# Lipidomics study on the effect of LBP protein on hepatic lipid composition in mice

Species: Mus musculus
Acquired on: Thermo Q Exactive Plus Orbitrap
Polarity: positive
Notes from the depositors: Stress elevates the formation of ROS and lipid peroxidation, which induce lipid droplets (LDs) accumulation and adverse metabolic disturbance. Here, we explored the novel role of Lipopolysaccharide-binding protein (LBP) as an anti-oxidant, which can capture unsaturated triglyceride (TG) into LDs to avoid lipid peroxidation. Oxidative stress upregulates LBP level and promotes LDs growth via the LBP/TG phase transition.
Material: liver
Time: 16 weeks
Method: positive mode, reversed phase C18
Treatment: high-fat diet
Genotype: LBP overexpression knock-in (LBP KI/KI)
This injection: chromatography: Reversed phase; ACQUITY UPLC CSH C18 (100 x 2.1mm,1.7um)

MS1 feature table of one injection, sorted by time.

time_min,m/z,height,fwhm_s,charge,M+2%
15.18,268.979,3.5e5,5,-,-
15.18,1076.232,2.5e5,7,-,-
15.18,252.205,1.8e5,59,-,-
15.18,231.124,1.6e5,94,-,-
15.18,420.887,1.5e5,96,-,-
15.18,255.124,1.3e5,8,-,-
15.18,401.343,1.3e5,32,-,-
15.18,476.309,1.2e5,10,-,-
15.18,228.233,1.2e5,304,-,-
15.18,265.254,1.2e5,56,-,-
15.18,221.155,1.2e5,48,-,-
15.18,219.212,1.2e5,35,-,-
15.18,283.155,1.1e5,62,-,-
15.18,275.119,1.1e5,86,-,-
15.18,432.334,1.1e5,25,-,-
15.18,251.238,9.9e4,21,-,-
15.18,761.225,9.6e4,14,-,-
15.18,297.171,9.2e4,18,-,-
15.18,544.424,9.1e4,18,-,-
15.18,294.216,8.6e4,45,-,-
15.18,265.005,8.5e4,47,-,-
15.18,273.134,8.4e4,40,-,-
15.18,500.398,8.4e4,37,-,-
15.20,870.733,4.9e5,5,-,-
15.20,871.739,4.9e5,7,1,-
15.20,546.439,1.5e5,12,-,-
15.20,288.255,1.5e5,16,-,-
15.20,242.927,1.5e5,15,-,-
15.20,357.302,1.4e5,11,-,-
15.20,297.207,1.3e5,195,-,-
15.20,373.312,1.3e5,10,-,-
15.20,202.108,1.2e5,8,-,-
15.20,270.244,1.2e5,69,-,-
15.20,307.228,1.2e5,11,-,-
15.20,614.184,1.1e5,21,-,-
15.20,225.186,9.6e4,17,-,-
15.20,945.699,9.4e4,15,-,-
15.20,233.227,8.9e4,25,-,-
15.20,314.242,8.7e4,14,-,-
15.20,362.855,8.4e4,32,-,-
15.20,302.234,8.4e4,49,-,-
15.20,358.260,7.9e4,41,-,-
15.20,211.098,7.7e4,31,-,-
15.23,686.646,2.1e5,12,-,-
15.23,664.664,1.4e5,12,-,-
15.23,685.440,1.2e5,131,-,-
15.25,893.725,4.9e5,18,1,-
15.25,888.769,3.9e5,18,1,-
15.25,630.622,1.3e5,6,-,-
15.25,843.652,1.3e5,8,1,-
15.25,945.755,1.1e5,8,-,-
15.25,909.696,9.8e4,11,-,-
15.27,838.697,1.2e5,25,1,-
15.27,213.150,7.7e4,92,-,-
15.30,522.563,7.3e5,7,-,-
15.30,914.785,1.5e5,28,-,-
15.30,869.668,1.4e5,30,-,-
15.32,604.606,3.0e5,6,-,-
15.34,943.744,2.4e5,7,1,-
15.34,1491.014,1.8e5,7,1,-
15.34,793.636,1.7e5,10,1,-
15.34,929.795,8.8e4,8,-,-
15.34,930.794,8.5e4,8,-,-
15.37,985.715,6.3e5,6,1,-
15.37,980.761,3.9e5,7,1,-
15.37,1445.951,2.8e5,8,1,40
15.37,963.732,2.2e5,6,1,-
15.37,788.680,2.0e5,11,1,-
15.37,920.745,1.7e5,15,-,-
15.37,783.615,1.3e5,8,-,-
15.39,897.755,8.3e5,11,1,21
15.39,1440.997,6.2e5,8,1,36
15.39,893.802,2.8e5,10,-,-
15.39,573.491,2.8e5,11,-,-
15.39,913.748,2.7e5,8,-,-
15.39,940.744,2.2e5,7,1,-
15.39,1423.971,1.9e5,8,1,-
15.39,369.353,1.4e5,14,-,-
15.39,1007.775,1.2e5,6,-,-
15.39,272.151,8.7e4,142,-,-
15.39,436.344,8.1e4,19,-,-
15.39,342.301,8.0e4,13,-,-
15.39,914.737,7.7e4,8,-,-
15.41,690.789,5.0e5,5,1,-
15.41,923.771,4.0e5,8,1,-
15.41,919.816,3.8e5,10,-,-
15.41,920.827,3.7e5,5,1,-
15.41,882.734,3.3e5,5,-,-
15.41,936.821,2.7e5,7,-,-
15.41,946.844,2.3e5,7,-,-
15.41,934.815,2.0e5,10,-,-
15.41,1008.788,1.7e5,8,1,-
15.41,587.473,1.3e5,17,-,-
15.41,945.830,1.2e5,8,-,-
15.41,942.811,1.2e5,15,-,-
15.41,943.817,1.1e5,6,-,-
15.41,870.671,9.2e4,25,-,-
15.41,385.338,8.9e4,53,-,-
15.41,397.312,8.1e4,18,-,-
15.41,835.625,8.0e4,18,-,-
